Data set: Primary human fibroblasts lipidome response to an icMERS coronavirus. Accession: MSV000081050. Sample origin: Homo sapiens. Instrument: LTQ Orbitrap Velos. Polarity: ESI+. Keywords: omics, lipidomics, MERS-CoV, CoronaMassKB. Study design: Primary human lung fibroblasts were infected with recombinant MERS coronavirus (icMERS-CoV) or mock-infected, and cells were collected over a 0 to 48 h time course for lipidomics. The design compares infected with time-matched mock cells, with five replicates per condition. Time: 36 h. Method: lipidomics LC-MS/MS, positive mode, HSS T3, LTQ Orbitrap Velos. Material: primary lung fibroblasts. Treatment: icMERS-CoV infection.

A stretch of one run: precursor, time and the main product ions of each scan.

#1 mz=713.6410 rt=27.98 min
x <- c(350.3945, 353.4156, 366.3506, 440.6857, 459.2487, 465.6906, 555.4114, 574.5466, 584.2496, 608.7053, 610.6626, 625.4908, 628.2891, 629.6360, 638.0157, 639.9615, 653.5869, 655.5722, 677.7822, 681.7980, 695.7574, 697.6537)
ab <- c(640, 382, 385, 327, 457, 488, 327, 483, 365, 372, 639, 524, 613, 836, 641, 479, 925, 561, 362, 321, 1000, 500)

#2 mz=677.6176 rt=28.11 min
x <- c(183.9966, 350.2844, 477.3833, 601.6724, 619.6276, 641.3926, 659.5767, 661.5087)
ab <- c(261, 1000, 53, 43, 69, 57, 95, 78)

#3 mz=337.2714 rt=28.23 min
x <- c(95.1241, 109.0906, 111.0736, 121.0779, 122.8852, 125.1338, 135.1671, 149.1238, 169.0863, 183.1683, 211.2365, 225.2744, 247.2836, 249.2694, 253.3171, 259.2734, 263.3086, 291.3425, 292.3394, 296.2830, 301.3195, 319.3777)
ab <- c(107, 54, 118, 59, 125, 87, 88, 46, 148, 158, 78, 76, 81, 88, 76, 105, 46, 56, 63, 87, 385, 1000)

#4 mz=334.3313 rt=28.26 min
x <- c(123.1196, 142.1193, 170.1218, 189.1082, 198.1750, 208.0320, 210.2356, 212.2259, 224.2052, 238.2856, 264.3220, 278.3502, 299.3274, 316.3301, 317.3627)
ab <- c(43, 41, 60, 43, 42, 42, 84, 57, 72, 104, 88, 135, 228, 142, 1000)

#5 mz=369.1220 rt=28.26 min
x <- c(147.0656, 149.0449, 167.0555, 225.0426, 281.0513, 299.0619, 309.2095, 340.3575, 341.3607)
ab <- c(171, 1000, 194, 52, 451, 432, 58, 499, 150)

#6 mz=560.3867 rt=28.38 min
x <- c(273.1574, 292.3012, 427.3471, 428.1364, 430.3497, 435.4445, 440.3306, 473.4725, 475.0397, 475.6680, 478.3102, 480.1917, 497.4966, 498.4218, 500.4191, 501.5213, 502.4459, 503.6060, 515.4915, 525.3810, 542.4763, 543.4726)
ab <- c(69, 70, 105, 73, 61, 58, 73, 83, 80, 101, 140, 66, 224, 91, 276, 211, 96, 93, 287, 183, 1000, 678)

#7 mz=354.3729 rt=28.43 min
x <- c(103.0506, 175.1101, 270.2831, 281.3093, 294.3583, 295.2864, 319.3052, 336.3215, 337.3002)
ab <- c(68, 49, 46, 59, 139, 49, 286, 1000, 463)

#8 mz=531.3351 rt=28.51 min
x <- c(132.0894, 375.3173, 397.4194, 405.4740, 411.4000, 415.3227, 444.4551, 446.3481, 447.1295, 449.4199, 457.3728, 468.7947, 471.3397, 472.4605, 473.5187, 475.3413, 486.1570, 487.0556, 495.4959, 513.4823, 514.4882, 522.5860)
ab <- c(60, 60, 51, 52, 61, 70, 82, 376, 61, 57, 56, 77, 190, 282, 125, 1000, 67, 57, 98, 528, 110, 130)

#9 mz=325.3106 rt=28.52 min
x <- c(95.0852, 97.1009, 99.0800, 109.1011, 111.1167, 121.1009, 123.1170, 125.0961, 125.1331, 135.1167, 137.1323, 149.1329, 151.1477, 163.1478, 177.1642, 265.0110, 265.9868, 266.0097, 266.9901, 289.2894, 307.2991, 325.3074)
ab <- c(171, 160, 87, 247, 142, 110, 219, 62, 69, 84, 88, 131, 87, 78, 73, 61, 117, 73, 146, 79, 219, 1000)

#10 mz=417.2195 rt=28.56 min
x <- c(263.0469, 305.0936, 307.1091, 319.1090, 361.1562, 363.1723, 375.1721, 417.2190)
ab <- c(100, 310, 71, 132, 1000, 85, 47, 594)

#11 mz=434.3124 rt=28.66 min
x <- c(237.1529, 276.1690, 306.3077, 308.2139, 320.9690, 322.1604, 322.8849, 324.9666, 349.0523, 350.0268, 361.6773, 371.2993, 375.3321, 376.3911, 378.2684, 385.1080, 389.3653, 399.4746, 403.3371, 416.4601, 417.2686, 425.2032)
ab <- c(510, 89, 111, 85, 185, 149, 227, 148, 139, 102, 96, 138, 117, 252, 136, 1000, 147, 107, 92, 946, 852, 123)

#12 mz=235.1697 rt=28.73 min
x <- c(109.1318, 118.0494, 123.0845, 128.9860, 130.9586, 132.1762, 134.9131, 136.9512, 143.1845, 151.0665, 165.0716, 175.1388, 177.1513, 179.1259, 189.0774, 193.1070, 199.1088, 207.1288, 217.1693, 218.1038)
ab <- c(149, 1000, 145, 65, 89, 96, 119, 146, 58, 290, 436, 212, 154, 603, 88, 320, 114, 159, 581, 95)

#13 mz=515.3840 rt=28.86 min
x <- c(214.1794, 287.1062, 295.2315, 307.3497, 329.1653, 384.3655, 389.2543, 430.2797, 433.4477, 441.4782, 455.3712, 456.3175, 457.4182, 459.4678, 472.5066, 479.4547, 483.5842, 487.3546, 497.4874, 498.4590, 506.2602, 508.7548)
ab <- c(138, 110, 135, 123, 116, 116, 199, 368, 185, 162, 341, 205, 296, 340, 174, 207, 120, 248, 1000, 288, 159, 291)

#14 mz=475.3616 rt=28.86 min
x <- c(109.1010, 195.1380, 196.1415, 332.1926, 363.1629, 418.2225, 419.2252)
ab <- c(48, 1000, 708, 63, 45, 48, 167)

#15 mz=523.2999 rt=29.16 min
x <- c(116.9677, 193.1195, 221.0933, 309.1912, 325.1902, 401.2221, 505.5230)
ab <- c(141, 108, 110, 113, 413, 1000, 73)

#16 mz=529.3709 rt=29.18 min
x <- c(231.1203, 267.3343, 387.2942, 391.4522, 396.2619, 408.4838, 445.3643, 447.2000, 455.4772, 466.3650, 469.4145, 471.2983, 472.1057, 473.2912, 474.0476, 483.5138, 484.4258, 493.4357, 495.5263, 497.3335, 511.5454, 512.4924)
ab <- c(126, 104, 100, 97, 104, 121, 134, 184, 153, 144, 221, 106, 155, 207, 139, 133, 278, 183, 102, 131, 1000, 298)

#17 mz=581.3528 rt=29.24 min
x <- c(267.2057, 285.3172, 296.1685, 379.4496, 422.3134, 443.4150, 485.5298, 496.5507, 497.3041, 502.9540, 507.5848, 518.5327, 519.7978, 521.4115, 522.2925, 523.3513, 525.2509, 526.5314, 536.3625, 537.3064, 563.3630, 564.5649)
ab <- c(201, 192, 164, 260, 143, 187, 245, 402, 155, 165, 150, 360, 148, 530, 174, 150, 512, 166, 164, 227, 1000, 388)

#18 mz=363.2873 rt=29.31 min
x <- c(89.0791, 99.0896, 112.9839, 120.9395, 123.1532, 124.0207, 137.1149, 149.0220, 151.1151, 195.0912, 215.1581, 247.1031, 257.1135, 265.1511, 275.2525, 278.2714, 289.3110, 305.2700, 307.3186, 317.3741, 345.3868, 346.3786)
ab <- c(113, 249, 106, 100, 90, 113, 96, 299, 160, 562, 82, 634, 179, 261, 81, 179, 127, 219, 100, 104, 1000, 106)

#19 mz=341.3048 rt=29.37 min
x <- c(81.0831, 83.1142, 85.1131, 95.0410, 97.1074, 103.0563, 109.1246, 111.0324, 123.0709, 124.9780, 137.0667, 151.1291, 153.1128, 155.1041, 179.0922, 193.2448, 243.2393, 249.2707, 267.2953, 285.2915, 305.2784, 323.2832)
ab <- c(201, 85, 74, 232, 207, 53, 240, 247, 192, 72, 217, 72, 63, 53, 67, 76, 42, 154, 532, 1000, 91, 533)

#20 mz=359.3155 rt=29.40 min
x <- c(191.1069)
ab <- c(1000)

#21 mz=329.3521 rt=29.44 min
x <- c(123.1273, 131.1155, 135.0456, 163.2083, 174.9117, 184.9570, 188.9325, 209.1259, 213.0234, 217.1464, 231.2377, 250.9951, 252.1110, 253.0261, 253.9827, 255.2246, 269.1157, 273.2075, 274.1921, 301.3412, 311.2901, 312.3883)
ab <- c(62, 71, 52, 52, 114, 67, 86, 126, 187, 414, 56, 514, 97, 1000, 56, 51, 122, 813, 100, 82, 942, 115)

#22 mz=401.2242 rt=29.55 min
x <- c(283.2634, 289.0992, 311.2946, 312.2982, 313.3012, 345.1616, 346.1647, 401.2240)
ab <- c(43, 22, 172, 284, 64, 266, 181, 1000)

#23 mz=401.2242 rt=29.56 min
x <- c(241.1748, 283.2868, 311.3601, 312.3622, 345.2197, 346.2202, 383.4136, 384.4565, 385.2960)
ab <- c(45, 129, 673, 1000, 423, 378, 57, 168, 115)

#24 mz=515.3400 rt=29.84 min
x <- c(441.1632, 455.1293, 456.3356, 458.0435, 459.3870, 479.4765, 483.4396, 496.8824, 497.4995, 498.4714, 506.3579)
ab <- c(196, 113, 88, 45, 1000, 45, 50, 135, 242, 131, 88)

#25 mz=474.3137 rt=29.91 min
x <- c(93.9685, 128.9544, 195.1379, 247.8852, 259.3255, 325.3101, 361.1536, 362.1881, 418.2163, 418.2608, 430.3670, 456.3436)
ab <- c(55, 77, 1000, 53, 55, 557, 93, 536, 232, 79, 62, 59)

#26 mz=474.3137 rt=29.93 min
x <- c(389.3275, 414.2832, 418.3543, 439.3477, 456.5042, 457.3489, 465.7167)
ab <- c(48, 44, 567, 46, 153, 1000, 82)

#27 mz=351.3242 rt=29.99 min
x <- c(97.1271, 111.0255, 121.0385, 123.1349, 179.1904, 225.2165, 239.2850, 293.2883, 315.3580, 333.3679)
ab <- c(62, 58, 43, 57, 54, 66, 52, 70, 166, 1000)

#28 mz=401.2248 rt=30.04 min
x <- c(311.2942, 312.2979, 345.1615, 401.2237)
ab <- c(1000, 332, 46, 62)

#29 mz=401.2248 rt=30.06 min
x <- c(311.3586, 312.3306)
ab <- c(1000, 347)

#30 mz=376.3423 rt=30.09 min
x <- c(128.9534, 168.9251, 255.1124, 271.0895, 276.8879, 293.1874, 302.1876)
ab <- c(723, 354, 309, 306, 353, 833, 1000)

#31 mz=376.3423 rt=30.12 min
x <- c(123.0391, 151.0704, 179.1963, 191.1021, 222.0599, 250.2425, 265.1376, 271.2936, 292.2557, 302.2563, 313.3736, 317.1978, 321.2941, 331.3452, 334.3025, 341.3781, 358.2567, 359.3834, 368.3187)
ab <- c(81, 51, 42, 49, 59, 40, 41, 100, 97, 43, 84, 58, 52, 49, 67, 49, 442, 1000, 48)

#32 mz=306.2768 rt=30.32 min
x <- c(108.1284, 164.9254, 195.0208, 226.8869, 235.1862, 306.2765)
ab <- c(57, 95, 68, 183, 67, 1000)

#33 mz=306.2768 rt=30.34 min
x <- c(123.1482, 124.9718, 126.1677, 135.1592, 138.0956, 151.0591, 168.1293, 203.0970, 218.0932, 225.0074, 235.0514, 236.2969, 243.1288, 246.2585, 247.2196, 248.1394, 248.9718, 260.2003, 261.0858, 265.9730, 288.2534, 289.2418)
ab <- c(151, 165, 153, 244, 114, 182, 164, 338, 242, 233, 136, 128, 613, 1000, 177, 401, 293, 318, 152, 222, 716, 437)

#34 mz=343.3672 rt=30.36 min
x <- c(81.0907, 161.0959, 167.1717, 169.1210, 175.1445, 187.1245, 201.1767, 215.2472, 221.2264, 227.2319, 233.2137, 241.2567, 247.2435, 255.2101, 259.2188, 269.2289, 273.2785, 283.2221, 293.2672, 301.2631, 311.2926, 312.2952)
ab <- c(52, 54, 47, 53, 70, 76, 79, 51, 65, 84, 45, 65, 64, 73, 78, 209, 68, 165, 312, 54, 1000, 53)

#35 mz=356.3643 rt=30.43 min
x <- c(114.1020, 151.1603, 203.9903, 216.2360, 221.0526, 240.8985, 262.0476, 282.3146, 285.0117, 286.0119, 287.0072, 295.2994, 296.3300, 338.3424)
ab <- c(86, 104, 104, 92, 86, 97, 103, 551, 196, 182, 112, 272, 241, 1000)

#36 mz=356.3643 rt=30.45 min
x <- c(83.9916, 113.0207, 134.9476, 166.2003, 175.1662, 180.1516, 201.8062, 209.1040, 229.2607, 238.1982, 239.2540, 243.8724, 255.1826, 271.2276, 286.3487, 287.1440, 301.2421, 312.7147, 324.3150, 326.3781, 336.3872, 339.2900)
ab <- c(65, 67, 65, 56, 90, 80, 58, 56, 61, 101, 134, 179, 107, 68, 53, 162, 205, 54, 54, 90, 51, 1000)

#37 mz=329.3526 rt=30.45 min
x <- c(97.1017, 98.9840, 152.9468, 181.9863, 189.1275, 203.1429, 209.0952, 212.2359, 226.8857, 232.1691, 255.1197, 268.2633, 311.3130)
ab <- c(68, 1000, 61, 68, 96, 104, 147, 89, 279, 90, 113, 183, 96)

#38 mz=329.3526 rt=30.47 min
x <- c(137.0162, 151.1893, 167.1828, 175.0018, 176.9533, 187.1337, 197.0668, 203.2143, 209.1611, 219.1669, 245.2046, 250.9863, 252.0808, 252.9781, 269.3016, 273.2466, 276.3248, 283.3144, 284.3513, 287.1909, 293.2665, 311.2754)
ab <- c(118, 72, 80, 170, 60, 99, 72, 109, 95, 107, 69, 529, 178, 1000, 82, 198, 78, 85, 906, 100, 79, 824)

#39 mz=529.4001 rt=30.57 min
x <- c(209.1203, 239.1828, 265.2279, 335.3127, 375.4576, 425.4507, 455.4121, 459.4030, 469.1959, 471.2321, 472.4720, 473.3533, 476.3459, 484.3314, 486.3557, 487.4508, 493.3300, 494.4833, 499.3259, 511.4332, 512.4587, 520.7102)
ab <- c(94, 126, 134, 120, 101, 109, 161, 149, 125, 187, 135, 220, 164, 319, 125, 101, 207, 176, 386, 1000, 219, 182)

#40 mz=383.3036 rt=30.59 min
x <- c(137.0193, 149.1115, 169.1321, 212.2237, 215.1413, 228.2854, 257.2275, 301.2671, 315.8678, 323.3813, 327.2223, 328.1629, 339.3254, 341.3224, 347.3605, 365.3821, 366.4460)
ab <- c(75, 43, 53, 40, 61, 136, 115, 136, 40, 451, 257, 69, 50, 149, 147, 1000, 222)

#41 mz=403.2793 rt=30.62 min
x <- c(137.0186, 329.2426, 403.2797)
ab <- c(245, 1000, 162)

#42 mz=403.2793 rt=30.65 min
x <- c(136.9320, 329.2860, 385.4003)
ab <- c(164, 1000, 100)

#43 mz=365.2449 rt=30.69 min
x <- c(123.0390, 137.1454, 154.9874, 193.2318, 205.1177, 207.1162, 277.3114, 281.2669, 287.2598, 289.3197, 305.2951, 307.3407, 320.3814, 321.6873, 323.2110, 337.3235, 347.3154, 348.3173)
ab <- c(78, 129, 46, 55, 52, 43, 41, 43, 55, 115, 125, 159, 46, 81, 56, 112, 1000, 43)

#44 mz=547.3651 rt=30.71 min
x <- c(122.1301, 241.1656, 399.2897, 403.2289, 404.3678, 417.4393, 428.4190, 447.5335, 463.4349, 471.4767, 473.2150, 474.1713, 485.7455, 487.3201, 488.4978, 489.5719, 503.5468, 505.3564, 528.6080, 529.5606, 530.4840, 538.2561)
ab <- c(59, 75, 99, 57, 191, 86, 105, 62, 71, 66, 106, 90, 85, 328, 146, 80, 83, 84, 139, 1000, 528, 150)

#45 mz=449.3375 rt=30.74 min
x <- c(333.4055, 365.1231, 376.4062, 379.3902, 389.3978, 391.2738, 393.3315, 404.3352, 413.5033, 417.4518, 431.4454, 432.3728, 433.4378)
ab <- c(47, 53, 49, 41, 93, 131, 359, 80, 43, 54, 1000, 164, 55)

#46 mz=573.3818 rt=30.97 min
x <- c(299.2671, 317.0813, 365.3307, 419.4158, 426.4769, 443.3601, 470.1808, 488.4445, 489.1805, 497.2326, 513.3755, 515.4006, 517.3422, 528.6004, 529.7559, 531.4255, 535.5826, 537.3898, 538.4797, 554.5397, 555.5280, 556.4588)
ab <- c(134, 119, 245, 188, 149, 144, 114, 246, 313, 145, 294, 530, 317, 187, 189, 191, 193, 255, 147, 159, 1000, 113)

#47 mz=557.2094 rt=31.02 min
x <- c(183.0754, 340.0871, 538.1781, 539.5096, 540.2037)
ab <- c(167, 126, 41, 410, 1000)

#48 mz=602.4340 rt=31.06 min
x <- c(283.2712, 368.1829, 411.2999, 481.3798, 490.3531, 503.3132, 512.7435, 514.7994, 515.4702, 517.4824, 540.0536, 542.3483, 544.4895, 546.4238, 555.3428, 557.4882, 558.3309, 583.5519, 584.4306, 585.4228, 593.6993, 594.6068)
ab <- c(197, 125, 127, 190, 173, 131, 129, 164, 1000, 363, 143, 504, 499, 121, 198, 144, 132, 142, 561, 417, 583, 162)

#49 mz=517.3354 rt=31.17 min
x <- c(347.1409, 348.1440, 349.1467, 403.2031, 404.2065, 405.2097, 460.2701, 461.2723)
ab <- c(55, 180, 203, 88, 559, 1000, 74, 321)

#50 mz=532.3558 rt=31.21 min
x <- c(187.0085, 205.0998, 206.1462, 234.0337, 329.2846, 410.2863, 413.6551, 420.3755, 447.2653, 448.3438, 469.8169, 472.4768, 473.3958, 474.3158, 475.3566, 476.4132, 487.5206, 489.4611, 496.5221, 497.4018, 514.5016, 515.4299)
ab <- c(122, 109, 127, 143, 152, 121, 165, 108, 501, 164, 211, 421, 436, 116, 123, 792, 380, 193, 250, 195, 1000, 676)

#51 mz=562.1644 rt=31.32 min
x <- c(199.2468, 206.8103, 260.1487, 270.2402, 298.7240, 337.9429, 361.2847, 362.2869, 403.2036, 404.2066, 405.2087, 420.4731, 425.3495, 459.2705, 460.2693, 461.2719, 483.4487, 516.3338, 517.3376)
ab <- c(46, 47, 56, 87, 56, 59, 1000, 241, 241, 762, 518, 67, 59, 110, 648, 657, 52, 141, 182)

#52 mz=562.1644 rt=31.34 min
x <- c(361.3160, 515.6036, 516.4293, 517.4301, 544.5447)
ab <- c(111, 84, 679, 1000, 60)

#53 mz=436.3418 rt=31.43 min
x <- c(98.9841, 123.1173, 124.9999, 140.1434, 149.0231, 178.8685, 184.0740, 238.2317, 343.0813, 349.1994, 366.2587, 392.2408)
ab <- c(710, 318, 690, 521, 1000, 263, 754, 280, 260, 743, 291, 635)

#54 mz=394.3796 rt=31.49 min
x <- c(70.9954, 139.1610, 151.0779, 152.0951, 227.2660, 264.1635, 281.2356, 295.9106, 335.2841, 352.3887, 353.2715, 366.8022, 376.4408, 377.3483)
ab <- c(44, 104, 80, 40, 56, 73, 57, 42, 73, 81, 60, 62, 1000, 735)

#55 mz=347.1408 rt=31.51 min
x <- c(151.0395, 165.1457, 203.1175, 207.1750, 223.0186, 230.1751, 235.2706, 263.2737, 277.2168, 287.2009, 291.0300, 305.0862, 329.1998, 330.2479, 343.2190, 345.1964)
ab <- c(92, 80, 136, 103, 41, 76, 43, 92, 57, 119, 1000, 51, 534, 64, 56, 105)

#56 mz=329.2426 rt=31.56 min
x <- c(137.0386, 147.1949, 175.0512, 177.0357, 181.1937, 189.0304, 207.2505, 209.1000, 217.2310, 219.2124, 229.2358, 245.2890, 250.9505, 253.0818, 255.0983, 269.2623, 273.2259, 283.2357, 294.2791, 299.2417, 311.2060, 312.1999)
ab <- c(73, 91, 125, 155, 68, 84, 121, 193, 111, 331, 76, 72, 830, 1000, 273, 238, 181, 205, 88, 86, 915, 176)

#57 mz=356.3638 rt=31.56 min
x <- c(90.0545, 97.1004, 136.8646, 217.2688, 265.8661, 296.3318, 300.3257, 324.3261, 338.3409)
ab <- c(215, 216, 203, 225, 179, 215, 281, 279, 1000)

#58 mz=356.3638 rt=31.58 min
x <- c(227.1107, 255.1560, 264.3224, 281.2023, 285.7381, 295.0034, 296.1509, 314.3828, 320.3914, 321.2736, 326.2608, 327.3512, 328.3579, 338.3398, 339.3488)
ab <- c(61, 82, 67, 49, 93, 90, 89, 70, 66, 48, 40, 44, 67, 1000, 224)

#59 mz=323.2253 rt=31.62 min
x <- c(109.0970, 123.1272, 137.1304, 151.1039, 155.1368, 211.2318, 225.2375, 227.1663, 267.2329, 277.3001, 278.1539, 281.2581, 305.2818, 306.3048)
ab <- c(115, 92, 72, 55, 74, 46, 108, 42, 95, 64, 40, 61, 1000, 174)

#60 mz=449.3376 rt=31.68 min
x <- c(123.1203, 137.0889, 151.1598, 165.1346, 323.1734, 337.3132, 363.3264, 373.3126, 375.4464, 376.2262, 387.4232, 389.3694, 393.3096, 403.3570, 404.3545, 407.5021, 408.4750, 417.4910, 431.4136, 432.2466, 433.1781)
ab <- c(94, 66, 45, 50, 77, 51, 87, 67, 144, 108, 48, 306, 56, 71, 131, 76, 169, 53, 1000, 151, 51)
